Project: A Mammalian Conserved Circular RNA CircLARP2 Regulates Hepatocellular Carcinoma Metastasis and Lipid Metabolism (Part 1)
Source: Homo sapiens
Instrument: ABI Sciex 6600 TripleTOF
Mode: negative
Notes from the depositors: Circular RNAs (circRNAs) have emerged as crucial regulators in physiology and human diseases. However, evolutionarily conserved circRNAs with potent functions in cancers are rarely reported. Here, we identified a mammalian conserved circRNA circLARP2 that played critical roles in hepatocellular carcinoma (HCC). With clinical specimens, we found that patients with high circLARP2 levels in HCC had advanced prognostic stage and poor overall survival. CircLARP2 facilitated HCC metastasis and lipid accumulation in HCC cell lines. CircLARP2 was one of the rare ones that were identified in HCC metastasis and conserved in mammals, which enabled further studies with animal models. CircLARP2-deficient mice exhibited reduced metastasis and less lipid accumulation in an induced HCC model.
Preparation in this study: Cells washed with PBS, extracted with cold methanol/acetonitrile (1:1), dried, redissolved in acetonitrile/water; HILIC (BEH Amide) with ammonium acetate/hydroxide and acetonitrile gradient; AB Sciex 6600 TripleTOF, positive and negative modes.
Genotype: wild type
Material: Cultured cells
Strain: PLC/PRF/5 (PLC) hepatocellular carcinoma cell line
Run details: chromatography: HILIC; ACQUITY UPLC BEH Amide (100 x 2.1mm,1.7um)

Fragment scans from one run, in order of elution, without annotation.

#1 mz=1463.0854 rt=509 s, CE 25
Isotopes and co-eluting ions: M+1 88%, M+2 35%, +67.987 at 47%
{peak 714.5128 / 0.060 | peak 673.5312 / 1.000 | peak 253.2186 / 0.109 | peak 168.0429 / 0.094 | peak 78.9581 / 0.042}

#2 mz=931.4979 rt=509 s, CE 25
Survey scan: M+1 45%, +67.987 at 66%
{peak 434.0092 / 0.041 | peak 301.9497 / 0.112 | peak 242.9456 / 0.113 | peak 174.9560 / 1.000 | peak 146.9608 / 0.112}

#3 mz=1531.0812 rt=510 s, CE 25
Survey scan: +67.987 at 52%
{peak 673.5314 / 0.365 | peak 289.7368 / 0.074 | peak 279.2343 / 0.117 | peak 253.2183 / 0.156 | peak 216.1483 / 0.097 | peak 123.6252 / 0.062 | peak 112.9849 / 1.000 | peak 83.1840 / 0.058 | peak 80.7881 / 0.062 | peak 79.7687 / 0.068}

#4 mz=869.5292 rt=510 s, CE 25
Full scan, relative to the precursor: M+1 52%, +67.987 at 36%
{peak 673.5337 / 0.069 | peak 180.9735 / 0.079 | peak 112.9849 / 1.000}

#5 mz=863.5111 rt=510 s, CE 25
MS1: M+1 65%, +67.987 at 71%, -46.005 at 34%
{peak 174.9559 / 1.000 | peak 152.9959 / 0.054 | peak 146.9605 / 0.293}

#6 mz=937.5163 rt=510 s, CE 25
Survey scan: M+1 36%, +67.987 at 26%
{peak 572.6234 / 0.042 | peak 248.9606 / 0.063 | peak 180.9727 / 0.122 | peak 112.9849 / 1.000}

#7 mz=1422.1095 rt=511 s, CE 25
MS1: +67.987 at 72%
{peak 673.5310 / 1.000 | peak 168.0433 / 0.081 | peak 78.9582 / 0.053}

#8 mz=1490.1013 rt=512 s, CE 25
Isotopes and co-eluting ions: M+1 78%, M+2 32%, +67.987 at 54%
{peak 940.7532 / 0.061 | peak 741.5219 / 0.073 | peak 740.5203 / 0.058 | peak 674.5363 / 0.526 | peak 673.5313 / 1.000 | peak 377.2818 / 0.054 | peak 279.2328 / 0.066 | peak 253.2185 / 0.074 | peak 235.8562 / 0.048 | peak 229.0220 / 0.043 | peak 168.0434 / 0.070 | peak 112.9850 / 0.939 | peak 78.9583 / 0.068}

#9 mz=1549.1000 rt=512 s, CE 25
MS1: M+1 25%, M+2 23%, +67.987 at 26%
{peak 860.5443 / 1.000 | peak 859.5347 / 0.531 | peak 282.6151 / 0.234 | peak 281.2493 / 0.296 | peak 279.2318 / 0.250 | peak 241.0128 / 0.318 | peak 219.1034 / 0.179 | peak 143.3593 / 0.183 | peak 120.7322 / 0.171 | peak 114.1836 / 0.203 | peak 96.8497 / 0.166 | peak 88.5026 / 0.202}

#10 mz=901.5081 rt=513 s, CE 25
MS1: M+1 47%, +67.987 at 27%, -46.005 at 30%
{peak 833.5212 / 1.000 | peak 553.2872 / 0.118 | peak 306.2542 / 0.221 | peak 305.2491 / 0.335 | peak 301.9473 / 0.165 | peak 279.2344 / 0.143 | peak 255.2328 / 0.184 | peak 241.0124 / 0.180 | peak 220.9132 / 0.079 | peak 115.9935 / 0.085 | peak 112.9853 / 0.191 | peak 93.0425 / 0.084 | peak 91.0100 / 0.075}

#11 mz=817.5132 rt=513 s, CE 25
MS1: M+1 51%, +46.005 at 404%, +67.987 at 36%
{peak 673.5339 / 1.000 | peak 217.9095 / 0.268 | peak 128.9589 / 0.457 | peak 112.9850 / 0.808}

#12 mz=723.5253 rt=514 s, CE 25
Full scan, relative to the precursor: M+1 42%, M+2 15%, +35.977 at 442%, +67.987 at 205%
{peak 711.2449 / 0.057 | peak 673.5313 / 1.000 | peak 545.4187 / 0.052 | peak 303.2298 / 0.059 | peak 301.2100 / 0.052 | peak 255.2338 / 0.091 | peak 227.2016 / 0.110 | peak 168.0427 / 0.206 | peak 132.8832 / 0.046 | peak 127.8548 / 0.046 | peak 78.9581 / 0.073}

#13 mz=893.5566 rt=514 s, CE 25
{peak 893.5582 / 1.000 | peak 847.6013 / 0.505 | peak 565.3165 / 0.106 | peak 523.4908 / 0.105 | peak 497.2373 / 0.076 | peak 403.2605 / 0.384 | peak 351.2087 / 0.086 | peak 327.2340 / 0.322 | peak 283.2455 / 0.138 | peak 241.0126 / 0.304 | peak 179.0564 / 0.129 | peak 119.0343 / 0.085 | peak 113.0237 / 0.146 | peak 112.9850 / 0.689 | peak 101.0236 / 0.239 | peak 89.0237 / 0.213}

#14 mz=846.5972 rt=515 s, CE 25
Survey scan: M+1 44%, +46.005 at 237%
{peak 846.6041 / 0.700 | peak 684.5447 / 0.220 | peak 623.2866 / 0.076 | peak 522.4933 / 0.358 | peak 417.2451 / 0.084 | peak 179.0562 / 0.446 | peak 161.0454 / 0.238 | peak 143.0343 / 0.184 | peak 131.0342 / 0.125 | peak 119.0344 / 0.309 | peak 113.0234 / 0.477 | peak 101.0236 / 0.787 | peak 89.0236 / 1.000 | peak 87.0082 / 0.075 | peak 85.0288 / 0.079}

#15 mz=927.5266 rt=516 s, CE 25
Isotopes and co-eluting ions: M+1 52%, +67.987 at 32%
{peak 859.5394 / 1.000 | peak 553.0174 / 0.074 | peak 434.4555 / 0.080 | peak 301.9526 / 0.138 | peak 281.2485 / 0.209 | peak 279.2338 / 0.149 | peak 241.0117 / 0.133 | peak 171.0056 / 0.095 | peak 112.9851 / 0.092}

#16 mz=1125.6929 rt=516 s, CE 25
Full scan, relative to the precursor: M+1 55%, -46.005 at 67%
{peak 1079.6890 / 1.000 | peak 463.8924 / 0.465 | peak 399.2725 / 0.464 | peak 197.8422 / 0.418 | peak 179.0551 / 0.569 | peak 122.8615 / 0.558 | peak 97.0321 / 0.449}

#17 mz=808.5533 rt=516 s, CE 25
{peak 748.5354 / 0.335 | peak 721.4845 / 0.647 | peak 439.2292 / 0.066 | peak 438.3024 / 0.066 | peak 435.2561 / 0.238 | peak 417.2429 / 0.496 | peak 409.2389 / 0.063 | peak 391.2268 / 0.250 | peak 329.2509 / 0.284 | peak 327.2332 / 0.409 | peak 303.2332 / 0.327 | peak 283.2445 / 0.168 | peak 281.2497 / 1.000 | peak 255.2336 / 0.473 | peak 254.2534 / 0.065 | peak 253.2187 / 0.068 | peak 152.9956 / 0.688 | peak 78.9583 / 0.346}

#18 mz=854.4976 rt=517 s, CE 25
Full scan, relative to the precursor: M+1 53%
{peak 786.5193 / 0.549 | peak 494.2370 / 0.123 | peak 476.2837 / 0.126 | peak 345.2439 / 0.311 | peak 327.2330 / 1.000 | peak 301.9496 / 0.238 | peak 283.2448 / 0.487 | peak 279.2346 / 0.900 | peak 229.1983 / 0.150 | peak 218.8279 / 0.099 | peak 135.8896 / 0.093}

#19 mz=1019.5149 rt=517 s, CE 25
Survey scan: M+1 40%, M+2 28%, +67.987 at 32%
{peak 970.5934 / 0.136 | peak 883.5377 / 1.000 | peak 301.9025 / 0.216 | peak 283.2667 / 0.141 | peak 241.0135 / 0.179}

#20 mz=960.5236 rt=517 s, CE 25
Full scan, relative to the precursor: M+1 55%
{peak 377.0741 / 0.042 | peak 180.9738 / 0.057 | peak 176.5192 / 0.042 | peak 112.9849 / 1.000}

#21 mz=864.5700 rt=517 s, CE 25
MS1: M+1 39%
{peak 804.5477 / 1.000 | peak 328.2401 / 0.604 | peak 327.2360 / 0.938 | peak 283.2422 / 0.405 | peak 268.2371 / 0.893 | peak 267.2337 / 0.716 | peak 217.8964 / 0.375 | peak 174.9563 / 0.656 | peak 160.9896 / 0.346}

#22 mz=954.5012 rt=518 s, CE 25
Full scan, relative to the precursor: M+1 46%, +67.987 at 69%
{peak 787.6233 / 0.064 | peak 773.2101 / 0.055 | peak 288.2827 / 0.058 | peak 211.7964 / 0.059 | peak 174.9557 / 1.000 | peak 146.9609 / 0.300}

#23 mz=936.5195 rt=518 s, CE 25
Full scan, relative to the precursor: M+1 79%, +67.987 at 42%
{peak 868.4825 / 0.089 | peak 265.8947 / 0.086 | peak 180.9737 / 0.083 | peak 174.9570 / 0.088 | peak 132.0533 / 0.080 | peak 112.9849 / 1.000 | peak 89.0239 / 0.093}

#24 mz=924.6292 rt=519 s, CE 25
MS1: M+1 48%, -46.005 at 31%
{peak 889.7911 / 0.230 | peak 878.6198 / 1.000 | peak 453.1555 / 0.207 | peak 385.9479 / 0.191 | peak 310.2771 / 0.188 | peak 258.2130 / 0.210 | peak 184.8555 / 0.199 | peak 179.0560 / 0.458 | peak 161.0447 / 0.497 | peak 101.0240 / 0.493 | peak 89.0239 / 0.401}

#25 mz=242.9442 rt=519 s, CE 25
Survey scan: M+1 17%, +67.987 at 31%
{peak 174.9559 / 1.000 | peak 146.9606 / 0.264}

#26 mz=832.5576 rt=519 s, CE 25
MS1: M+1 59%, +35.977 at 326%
{peak 772.5396 / 0.355 | peak 764.5408 / 0.184 | peak 745.4830 / 0.394 | peak 504.9138 / 0.166 | peak 462.3051 / 0.180 | peak 444.2862 / 0.157 | peak 424.0299 / 0.172 | peak 417.2448 / 0.408 | peak 327.2353 / 1.000 | peak 301.8976 / 0.220 | peak 301.2162 / 0.190 | peak 283.2423 / 0.244 | peak 281.2492 / 0.875 | peak 255.2338 / 0.286 | peak 255.0126 / 0.139 | peak 164.1270 / 0.138 | peak 152.9958 / 0.535 | peak 78.9582 / 0.246}

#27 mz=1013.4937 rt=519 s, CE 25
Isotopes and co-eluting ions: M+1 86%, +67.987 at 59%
{peak 1000.5720 / 0.339 | peak 417.0128 / 1.000 | peak 399.0048 / 0.495 | peak 246.1844 / 0.302 | peak 192.7865 / 0.292}

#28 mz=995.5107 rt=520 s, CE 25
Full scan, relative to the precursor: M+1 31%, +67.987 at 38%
{peak 859.5410 / 1.000 | peak 741.6152 / 0.171 | peak 281.2500 / 0.214 | peak 279.2346 / 0.268 | peak 241.0126 / 0.315 | peak 231.9099 / 0.134 | peak 114.0517 / 0.132}

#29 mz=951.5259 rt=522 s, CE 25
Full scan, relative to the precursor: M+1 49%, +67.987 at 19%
{peak 883.5358 / 1.000 | peak 581.3140 / 0.114 | peak 500.0038 / 0.070 | peak 419.2568 / 0.102 | peak 337.8226 / 0.059 | peak 306.7115 / 0.058 | peak 301.2182 / 0.128 | peak 283.2648 / 0.147 | peak 255.2332 / 0.077 | peak 241.0125 / 0.156 | peak 222.7937 / 0.055 | peak 188.0865 / 0.053 | peak 152.9957 / 0.100 | peak 89.1117 / 0.063}

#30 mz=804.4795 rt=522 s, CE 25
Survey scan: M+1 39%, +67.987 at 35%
{peak 744.5591 / 0.065 | peak 736.4948 / 0.315 | peak 450.2643 / 0.100 | peak 303.2340 / 1.000 | peak 281.2497 / 0.090 | peak 259.2441 / 0.056 | peak 253.2182 / 0.422 | peak 112.9851 / 0.196}
